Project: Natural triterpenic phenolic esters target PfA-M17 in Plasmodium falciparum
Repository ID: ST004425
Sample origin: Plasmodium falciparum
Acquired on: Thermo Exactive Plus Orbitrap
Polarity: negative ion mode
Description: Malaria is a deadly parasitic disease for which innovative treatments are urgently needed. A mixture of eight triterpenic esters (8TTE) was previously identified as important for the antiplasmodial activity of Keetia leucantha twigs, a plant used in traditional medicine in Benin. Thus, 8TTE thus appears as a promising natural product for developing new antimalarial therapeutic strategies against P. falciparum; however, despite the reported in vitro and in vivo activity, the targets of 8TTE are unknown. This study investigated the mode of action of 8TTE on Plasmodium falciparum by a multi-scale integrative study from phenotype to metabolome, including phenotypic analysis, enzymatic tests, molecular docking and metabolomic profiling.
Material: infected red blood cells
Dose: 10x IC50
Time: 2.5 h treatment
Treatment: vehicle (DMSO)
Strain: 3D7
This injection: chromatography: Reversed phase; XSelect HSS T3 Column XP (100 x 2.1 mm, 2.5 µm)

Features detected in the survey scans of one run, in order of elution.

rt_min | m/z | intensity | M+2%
19.41 | 684.477 | 3.8e5 | -
19.41 | 553.456 | 3.8e5 | -
19.42 | 357.274 | 3.3e6 | -
19.42 | 551.404 | 2.9e6 | -
19.42 | 386.326 | 2.6e6 | -
19.42 | 356.206 | 2.5e6 | -
19.42 | 373.232 | 2.0e6 | -
19.42 | 473.282 | 1.1e6 | -
19.42 | 607.503 | 9.7e5 | -
19.42 | 652.489 | 9.7e5 | -
19.42 | 719.529 | 9.1e5 | -
19.42 | 611.534 | 8.7e5 | -
19.42 | 694.570 | 8.4e5 | -
19.42 | 665.519 | 8.3e5 | -
19.42 | 666.467 | 8.1e5 | -
19.42 | 690.503 | 7.3e5 | -
19.42 | 403.235 | 7.3e5 | -
19.42 | 543.222 | 6.3e5 | -
19.42 | 569.415 | 5.5e5 | -
19.42 | 716.531 | 5.4e5 | -
19.42 | 566.414 | 5.2e5 | -
19.42 | 610.550 | 5.1e5 | -
19.42 | 591.435 | 4.9e5 | -
19.42 | 648.456 | 4.9e5 | -
19.42 | 739.556 | 4.8e5 | -
19.42 | 566.451 | 4.7e5 | -
19.42 | 649.550 | 4.5e5 | -
19.42 | 582.409 | 4.3e5 | -
19.42 | 681.477 | 4.3e5 | -
19.42 | 430.279 | 4.1e5 | -
19.42 | 624.491 | 3.9e5 | -
19.43 | 537.388 | 4.1e6 | -
19.43 | 568.430 | 2.5e6 | -
19.43 | 716.482 | 1.6e6 | -
19.43 | 527.477 | 1.2e6 | -
19.43 | 665.483 | 9.3e5 | -
19.43 | 579.471 | 8.3e5 | -
19.43 | 681.513 | 7.9e5 | -
19.43 | 553.420 | 7.8e5 | -
19.43 | 330.207 | 6.5e5 | -
19.43 | 408.308 | 4.2e5 | -
19.43 | 429.275 | 4.1e5 | -
19.43 | 416.263 | 3.9e5 | -
19.43 | 443.347 | 3.8e5 | -
19.44 | 408.237 | 2.2e6 | -
19.44 | 265.191 | 2.2e6 | -
19.44 | 290.196 | 2.0e6 | -
19.44 | 593.523 | 1.8e6 | -
19.44 | 469.362 | 1.3e6 | -
19.44 | 535.409 | 1.2e6 | -
19.44 | 634.477 | 1.1e6 | -
19.44 | 662.581 | 7.9e5 | -
19.44 | 617.414 | 7.5e5 | -
19.44 | 678.466 | 7.3e5 | -
19.44 | 472.286 | 5.9e5 | -
19.44 | 366.300 | 5.9e5 | -
19.44 | 614.435 | 5.8e5 | -
19.44 | 269.222 | 5.5e5 | -
19.44 | 374.215 | 5.0e5 | -
19.44 | 723.524 | 4.3e5 | -
19.44 | 275.128 | 3.8e5 | -
19.44 | 384.193 | 3.8e5 | -
19.45 | 320.222 | 2.4e6 | -
19.45 | 293.186 | 1.5e6 | -
19.45 | 625.513 | 1.3e6 | -
19.46 | 703.534 | 1.4e6 | -
19.46 | 567.398 | 1.3e6 | -
19.46 | 604.467 | 9.4e5 | -
19.46 | 499.373 | 8.8e5 | -
19.46 | 336.289 | 7.1e5 | -
19.46 | 331.120 | 4.2e5 | -
19.47 | 325.201 | 4.0e6 | -
19.47 | 360.218 | 1.5e6 | -
19.47 | 565.419 | 1.0e6 | -
19.47 | 638.473 | 5.9e5 | -
19.47 | 737.541 | 5.4e5 | -
19.47 | 691.497 | 5.1e5 | -
19.48 | 581.414 | 1.8e6 | -
19.48 | 384.274 | 1.0e6 | -
19.48 | 622.440 | 7.4e5 | -
19.48 | 598.441 | 6.5e5 | -
19.48 | 620.424 | 6.2e5 | -
19.48 | 404.225 | 6.2e5 | -
19.48 | 373.241 | 5.9e5 | -
19.48 | 301.248 | 4.4e5 | -
19.48 | 630.446 | 4.3e5 | -
19.49 | 323.233 | 3.4e6 | -
19.49 | 636.529 | 2.6e6 | -
19.49 | 341.316 | 1.8e6 | -
19.49 | 280.178 | 1.8e6 | -
19.49 | 592.430 | 1.1e6 | -
19.49 | 263.212 | 9.9e5 | -
19.49 | 355.295 | 9.0e5 | -
19.49 | 359.209 | 6.6e5 | -
19.49 | 606.409 | 4.9e5 | -
19.49 | 367.294 | 4.5e5 | -
19.49 | 594.409 | 4.2e5 | -
19.49 | 310.237 | 4.2e5 | -
19.50 | 279.159 | 3.6e6 | -
19.50 | 603.435 | 7.1e5 | -
19.50 | 552.399 | 5.3e5 | -
19.50 | 638.508 | 4.6e5 | -
19.50 | 636.493 | 4.3e5 | -
19.51 | 278.175 | 3.1e6 | -
19.51 | 536.368 | 2.7e6 | -
19.51 | 590.415 | 2.3e6 | -
19.51 | 294.206 | 2.2e6 | 17
19.51 | 609.456 | 2.2e6 | -
19.51 | 633.445 | 1.0e6 | -
19.51 | 588.399 | 6.5e5 | -
19.51 | 589.383 | 6.2e5 | -
19.51 | 702.503 | 5.1e5 | -
19.51 | 619.441 | 4.9e5 | -
19.51 | 469.326 | 4.6e5 | -
19.51 | 426.304 | 4.1e5 | -
19.52 | 409.269 | 2.1e6 | -
19.52 | 265.180 | 1.2e6 | -
19.52 | 395.254 | 8.7e5 | -
19.52 | 452.384 | 8.0e5 | -
19.52 | 295.238 | 6.8e5 | -
19.52 | 342.208 | 4.8e5 | -
19.52 | 745.509 | 4.3e5 | -
19.52 | 359.225 | 4.0e5 | -
19.52 | 636.419 | 3.9e5 | -
19.52 | 483.305 | 3.9e5 | -
19.53 | 349.248 | 2.1e6 | -
19.53 | 422.289 | 1.5e6 | -
19.53 | 413.336 | 8.1e5 | -
19.53 | 615.435 | 6.3e5 | -
19.53 | 356.262 | 5.4e5 | -
19.53 | 332.269 | 5.2e5 | -
19.53 | 391.272 | 4.3e5 | -
19.54 | 316.227 | 2.8e6 | -
19.54 | 370.214 | 2.7e6 | 33
19.54 | 332.222 | 2.3e6 | -
19.54 | 373.261 | 1.9e6 | 32
19.54 | 661.549 | 1.5e6 | -
19.54 | 334.178 | 9.5e5 | -
19.54 | 644.461 | 9.1e5 | -
19.54 | 467.347 | 8.9e5 | -
19.54 | 492.367 | 8.0e5 | -
19.54 | 561.388 | 7.8e5 | -
19.54 | 433.269 | 4.9e5 | -
19.54 | 669.482 | 4.9e5 | -
19.54 | 747.561 | 4.0e5 | -
19.54 | 411.256 | 3.8e5 | -
19.54 | 315.227 | 2.7e6 | 20
19.54 | 386.209 | 9.8e5 | -
19.54 | 364.259 | 4.2e5 | -
19.54 | 278.211 | 4.1e5 | -
19.54 | 497.430 | 4.0e5 | -
19.55 | 357.227 | 1.4e6 | -
19.55 | 494.394 | 4.4e5 | -
19.55 | 465.295 | 4.1e5 | -
19.56 | 339.300 | 3.4e6 | -
19.56 | 346.222 | 3.1e6 | -
19.56 | 318.227 | 2.1e6 | -
19.56 | 316.248 | 2.0e6 | -
19.56 | 441.404 | 1.7e6 | -
19.56 | 322.237 | 1.3e6 | -
19.56 | 252.196 | 1.1e6 | -
19.56 | 305.207 | 8.4e5 | -
19.56 | 256.227 | 5.8e5 | -
19.56 | 286.237 | 4.0e5 | -
19.56 | 677.544 | 3.9e5 | -
19.56 | 261.123 | 3.7e5 | -
19.57 | 375.276 | 3.2e6 | 33
19.57 | 427.352 | 1.6e6 | -
19.57 | 258.206 | 6.1e5 | -
19.57 | 280.227 | 5.3e5 | -
19.57 | 281.186 | 5.0e5 | -
19.57 | 293.222 | 4.5e5 | -
19.57 | 399.308 | 3.9e5 | -
19.57 | 416.300 | 3.9e5 | -
19.58 | 340.248 | 2.1e6 | -
19.58 | 325.248 | 2.0e6 | -
19.58 | 392.243 | 1.1e6 | -
19.58 | 347.232 | 1.1e6 | -
19.58 | 361.225 | 7.7e5 | -
19.58 | 308.180 | 5.1e5 | -
19.58 | 280.183 | 4.2e5 | -
19.58 | 374.253 | 4.0e5 | -
19.59 | 341.195 | 1.8e6 | -
19.59 | 373.221 | 1.4e6 | -
19.59 | 306.183 | 1.2e6 | -
19.59 | 372.237 | 1.1e6 | -
19.59 | 352.211 | 1.1e6 | -
19.59 | 413.264 | 9.8e5 | -
19.59 | 343.223 | 9.6e5 | -
19.59 | 507.341 | 8.3e5 | -
19.59 | 431.310 | 8.0e5 | -
19.59 | 542.476 | 6.6e5 | -
19.59 | 281.175 | 6.3e5 | -
19.59 | 452.336 | 6.0e5 | -
19.59 | 440.336 | 5.7e5 | -
19.59 | 438.284 | 5.7e5 | -
19.59 | 629.450 | 5.5e5 | -
19.59 | 267.206 | 5.0e5 | -
19.59 | 294.217 | 5.0e5 | -
19.59 | 337.206 | 5.0e5 | -
